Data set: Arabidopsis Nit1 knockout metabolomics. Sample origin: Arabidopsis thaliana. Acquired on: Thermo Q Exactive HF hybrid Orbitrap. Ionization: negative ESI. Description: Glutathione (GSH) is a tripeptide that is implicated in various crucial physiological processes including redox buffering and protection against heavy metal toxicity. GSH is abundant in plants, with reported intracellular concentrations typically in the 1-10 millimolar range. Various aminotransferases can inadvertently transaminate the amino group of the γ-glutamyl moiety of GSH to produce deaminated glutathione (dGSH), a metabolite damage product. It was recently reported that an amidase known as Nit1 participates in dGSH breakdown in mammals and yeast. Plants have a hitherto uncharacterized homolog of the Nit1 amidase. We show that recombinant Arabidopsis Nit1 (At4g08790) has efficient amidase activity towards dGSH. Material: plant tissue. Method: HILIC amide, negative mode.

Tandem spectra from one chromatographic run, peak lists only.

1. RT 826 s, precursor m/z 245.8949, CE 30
- S, over 20%: 61.987, 245.895, 199.901
- W, up to 5%: 153.908, 219.230

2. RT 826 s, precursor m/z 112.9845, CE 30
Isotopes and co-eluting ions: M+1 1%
- S, over 20%: 68.995, 71.380, 96.816, 97.424

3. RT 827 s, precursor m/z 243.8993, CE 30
- S, over 20%: 61.987, 197.906, 243.899
- W, up to 5%: 151.913

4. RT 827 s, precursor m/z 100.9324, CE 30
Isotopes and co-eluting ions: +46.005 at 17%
- S, over 20%: 100.932, 73.028
- M, 5 to 20%: 59.013

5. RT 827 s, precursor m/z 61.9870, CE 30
- S, over 20%: 61.987

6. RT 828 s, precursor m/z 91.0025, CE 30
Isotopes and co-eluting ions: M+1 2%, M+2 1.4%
- S, over 20%: 78.771, 78.616

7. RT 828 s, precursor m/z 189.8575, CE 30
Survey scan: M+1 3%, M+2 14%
- S, over 20%: 143.864, 161.875
- M, 5 to 20%: 61.987, 189.858

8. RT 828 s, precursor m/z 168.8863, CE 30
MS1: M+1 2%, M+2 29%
- S, over 20%: 122.893
- M, 5 to 20%: 61.987

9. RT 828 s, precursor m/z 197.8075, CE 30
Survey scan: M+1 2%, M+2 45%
- S, over 20%: 197.808, 162.839, 61.987, 160.841
- W, up to 5%: 103.919, 153.899, 96.959, 139.852, 55.941, 145.060, 93.913

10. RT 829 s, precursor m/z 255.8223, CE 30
- S, over 20%: 219.845
- M, 5 to 20%: 255.823
- W, up to 5%: 217.850, 218.243

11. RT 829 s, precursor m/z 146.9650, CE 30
- S, over 20%: 61.987

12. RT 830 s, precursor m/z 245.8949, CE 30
- S, over 20%: 61.987, 199.901, 245.895
- W, up to 5%: 219.759, 153.908, 63.991

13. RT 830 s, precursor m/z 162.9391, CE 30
- S, over 20%: 61.987
- M, 5 to 20%: 116.920

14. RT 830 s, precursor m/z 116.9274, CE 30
- S, over 20%: 116.927
- M, 5 to 20%: 99.925
- W, up to 5%: 73.028

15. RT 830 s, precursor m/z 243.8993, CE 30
- S, over 20%: 61.987, 197.906, 243.900
- W, up to 5%: 151.913

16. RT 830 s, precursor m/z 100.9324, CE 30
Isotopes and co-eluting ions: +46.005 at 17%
- S, over 20%: 100.933, 73.028
- M, 5 to 20%: 59.012

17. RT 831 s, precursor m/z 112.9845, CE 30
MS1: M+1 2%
- S, over 20%: 68.995, 109.267, 65.947, 53.676, 52.743

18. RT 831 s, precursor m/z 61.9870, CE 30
- S, over 20%: 61.987

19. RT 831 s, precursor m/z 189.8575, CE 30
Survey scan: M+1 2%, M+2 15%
- S, over 20%: 143.864, 161.875
- M, 5 to 20%: 189.858, 61.987

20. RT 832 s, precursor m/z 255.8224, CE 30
- S, over 20%: 219.845
- M, 5 to 20%: 255.822
- W, up to 5%: 217.851, 217.978, 54.960

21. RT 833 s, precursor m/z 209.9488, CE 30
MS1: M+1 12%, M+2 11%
- S, over 20%: 61.987, 209.949
- W, up to 5%: 77.586, 76.608, 159.569

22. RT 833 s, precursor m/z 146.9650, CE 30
- S, over 20%: 61.987

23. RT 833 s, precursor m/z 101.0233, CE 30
- S, over 20%: 73.028, 59.013, 101.023, 86.999, 75.026, 96.075

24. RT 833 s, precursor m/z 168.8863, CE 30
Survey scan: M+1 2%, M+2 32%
- S, over 20%: 122.893
- M, 5 to 20%: 61.987

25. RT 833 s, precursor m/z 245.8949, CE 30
- S, over 20%: 61.987, 245.895, 199.901
- W, up to 5%: 153.908, 219.765

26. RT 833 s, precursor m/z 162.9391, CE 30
- S, over 20%: 61.987
- M, 5 to 20%: 116.920

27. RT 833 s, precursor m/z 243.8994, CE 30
- S, over 20%: 61.987, 243.900, 197.906
- W, up to 5%: 151.913

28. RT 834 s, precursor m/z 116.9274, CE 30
- S, over 20%: 116.927
- M, 5 to 20%: 99.925

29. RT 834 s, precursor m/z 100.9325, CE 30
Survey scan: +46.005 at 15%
- S, over 20%: 100.933, 73.028
- M, 5 to 20%: 59.013

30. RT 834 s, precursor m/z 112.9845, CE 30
- S, over 20%: 68.994, 54.083, 79.889, 60.656

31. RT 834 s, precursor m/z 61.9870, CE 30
- S, over 20%: 61.987

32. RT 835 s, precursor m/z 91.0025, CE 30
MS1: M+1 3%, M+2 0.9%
- S, over 20%: 78.034, 87.056, 55.016, 85.040, 84.025, 84.019, 57.937, 62.998, 83.893

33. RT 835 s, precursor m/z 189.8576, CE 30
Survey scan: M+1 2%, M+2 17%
- S, over 20%: 143.864, 161.875
- M, 5 to 20%: 189.858, 61.987

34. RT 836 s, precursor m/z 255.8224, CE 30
- S, over 20%: 219.845
- W, up to 5%: 255.822, 217.981, 217.849

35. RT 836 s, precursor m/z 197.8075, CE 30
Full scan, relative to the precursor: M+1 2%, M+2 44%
- S, over 20%: 197.808, 162.838, 160.841, 61.987
- W, up to 5%: 103.919, 141.912, 153.900, 123.901, 74.028

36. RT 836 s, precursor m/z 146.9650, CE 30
- S, over 20%: 61.987

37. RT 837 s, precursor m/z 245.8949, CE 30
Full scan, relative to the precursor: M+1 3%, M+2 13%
- S, over 20%: 61.987, 245.895, 199.902
- W, up to 5%: 153.908

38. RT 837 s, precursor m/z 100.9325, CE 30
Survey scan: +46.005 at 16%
- S, over 20%: 100.932, 73.028
- M, 5 to 20%: 59.012
- W, up to 5%: 58.927

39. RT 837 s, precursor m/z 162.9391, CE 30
- S, over 20%: 61.987
- M, 5 to 20%: 116.920

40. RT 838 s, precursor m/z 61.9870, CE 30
- S, over 20%: 61.987
